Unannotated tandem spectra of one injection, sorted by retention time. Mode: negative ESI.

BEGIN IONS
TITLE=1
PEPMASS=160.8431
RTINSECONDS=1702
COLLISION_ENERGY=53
160.8434 100
91.9930 2
91.9881 2
63.9141 2
75.0600 2
END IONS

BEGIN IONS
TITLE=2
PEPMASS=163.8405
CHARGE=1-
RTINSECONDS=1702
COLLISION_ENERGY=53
61.9883 100
91.9903 88
137.8504 53
65.9988 47
84.8941 46
60.9444 45
END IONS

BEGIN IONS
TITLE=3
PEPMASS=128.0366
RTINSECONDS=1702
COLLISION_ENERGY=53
128.0368 100
91.9912 33
88.2367 12
66.7104 12
63.6136 11
54.1776 10
62.6591 10
END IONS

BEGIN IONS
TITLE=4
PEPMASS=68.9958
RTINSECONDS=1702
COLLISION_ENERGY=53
60.6238 100
END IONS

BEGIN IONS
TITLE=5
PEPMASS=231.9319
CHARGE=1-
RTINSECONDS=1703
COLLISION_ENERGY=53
61.9883 100
99.9266 14
91.9908 4
116.0907 3
END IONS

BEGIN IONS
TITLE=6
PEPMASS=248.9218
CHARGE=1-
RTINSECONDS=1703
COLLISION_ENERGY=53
99.9266 100
91.9933 23
91.9887 18
240.2299 15
92.9207 15
58.0682 14
END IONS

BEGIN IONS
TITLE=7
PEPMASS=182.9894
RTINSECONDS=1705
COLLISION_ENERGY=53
68.9959 100
112.9871 29
END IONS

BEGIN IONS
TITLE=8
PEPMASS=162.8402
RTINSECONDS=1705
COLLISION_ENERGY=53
162.8406 100
61.9883 55
77.0340 2
64.0780 2
150.8913 2
END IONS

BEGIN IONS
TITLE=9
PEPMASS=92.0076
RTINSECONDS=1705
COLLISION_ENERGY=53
72.0942 100
50.2981 82
END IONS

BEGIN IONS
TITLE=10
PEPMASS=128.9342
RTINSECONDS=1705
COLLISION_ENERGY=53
84.9436 100
91.9913 34
88.5113 16
118.6536 13
72.6467 13
121.9925 13
55.7108 12
END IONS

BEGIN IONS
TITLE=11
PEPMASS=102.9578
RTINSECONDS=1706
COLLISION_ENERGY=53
61.9885 100
91.9929 64
86.7042 44
90.3052 42
END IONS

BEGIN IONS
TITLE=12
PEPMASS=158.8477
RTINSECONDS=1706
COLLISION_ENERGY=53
158.8481 100
91.9899 62
104.7664 26
51.9999 25
END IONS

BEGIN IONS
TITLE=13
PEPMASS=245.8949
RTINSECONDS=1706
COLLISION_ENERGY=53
61.9883 100
68.9958 2
END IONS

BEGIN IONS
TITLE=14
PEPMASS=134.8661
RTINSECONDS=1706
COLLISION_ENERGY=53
134.8668 100
92.0262 35
65.0147 18
89.0251 14
END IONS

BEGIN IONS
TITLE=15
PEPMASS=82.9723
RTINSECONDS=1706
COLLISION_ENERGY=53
65.2355 100
79.7963 99
63.3528 91
62.7522 88
65.9198 87
END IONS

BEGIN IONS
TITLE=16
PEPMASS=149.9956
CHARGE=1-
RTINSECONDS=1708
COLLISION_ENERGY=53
149.9954 100
106.0058 98
59.9024 35
129.0578 34
117.1032 30
END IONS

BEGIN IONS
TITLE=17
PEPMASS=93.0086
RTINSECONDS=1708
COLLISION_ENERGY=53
93.0102 100
65.0146 76
65.9985 28
END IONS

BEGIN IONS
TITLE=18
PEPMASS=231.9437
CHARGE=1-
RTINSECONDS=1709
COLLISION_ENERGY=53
61.9883 100
99.9267 12
116.9288 3
91.9930 2
64.9787 2
104.0646 2
112.1061 2
END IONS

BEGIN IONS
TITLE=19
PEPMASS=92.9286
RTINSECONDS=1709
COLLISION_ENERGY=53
92.9289 100
65.0146 66
64.0067 38
END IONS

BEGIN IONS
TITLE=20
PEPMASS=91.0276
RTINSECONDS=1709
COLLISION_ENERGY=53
60.0072 100
58.1486 99
73.1254 94
82.2674 93
75.7152 91
END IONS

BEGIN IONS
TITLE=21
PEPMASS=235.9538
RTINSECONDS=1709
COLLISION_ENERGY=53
61.9884 100
91.9895 9
143.1559 6
100.0168 6
71.9411 6
END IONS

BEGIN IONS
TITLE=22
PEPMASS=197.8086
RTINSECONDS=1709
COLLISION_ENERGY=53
61.9884 100
162.8408 28
101.8575 10
82.0189 9
95.9525 9
86.0069 8
END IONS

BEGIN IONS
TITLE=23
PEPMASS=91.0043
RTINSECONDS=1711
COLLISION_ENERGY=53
80.2445 100
68.3239 86
72.8557 81
52.4821 72
END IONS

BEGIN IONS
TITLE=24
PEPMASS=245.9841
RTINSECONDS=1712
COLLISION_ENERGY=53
61.9883 100
END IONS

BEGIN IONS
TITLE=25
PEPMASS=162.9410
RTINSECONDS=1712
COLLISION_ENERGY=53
61.9884 100
118.9937 4
91.0191 4
54.9710 3
78.0667 3
91.9890 3
END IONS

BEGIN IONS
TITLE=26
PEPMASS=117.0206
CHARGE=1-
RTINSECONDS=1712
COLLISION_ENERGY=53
73.0298 100
99.9269 53
91.9917 24
117.0212 20
114.0174 14
END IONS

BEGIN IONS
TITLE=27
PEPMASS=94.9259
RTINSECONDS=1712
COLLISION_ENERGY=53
94.9259 100
91.9912 54
76.3809 51
82.6240 47
81.1888 47
90.2044 46
50.2004 39
53.0885 34
END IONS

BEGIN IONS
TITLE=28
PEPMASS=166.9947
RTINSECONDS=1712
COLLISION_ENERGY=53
68.9959 100
65.0292 19
79.9596 17
94.8556 16
END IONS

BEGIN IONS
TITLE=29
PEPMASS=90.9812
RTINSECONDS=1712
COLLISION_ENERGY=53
67.7609 100
51.0069 92
58.1351 88
END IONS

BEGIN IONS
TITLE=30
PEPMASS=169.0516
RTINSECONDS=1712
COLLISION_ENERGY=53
122.8954 100
61.9883 88
91.9911 69
56.4491 44
72.6477 42
73.4726 39
END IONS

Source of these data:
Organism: Mus musculus
Mass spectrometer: Thermo Q Exactive Orbitrap
Study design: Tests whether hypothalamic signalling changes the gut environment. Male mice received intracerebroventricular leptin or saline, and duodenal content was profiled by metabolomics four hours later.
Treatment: intracerebroventricular leptin
Time: 4 h after injection
Material: duodenum intestinal content
Dose: 3 µg per mouse
This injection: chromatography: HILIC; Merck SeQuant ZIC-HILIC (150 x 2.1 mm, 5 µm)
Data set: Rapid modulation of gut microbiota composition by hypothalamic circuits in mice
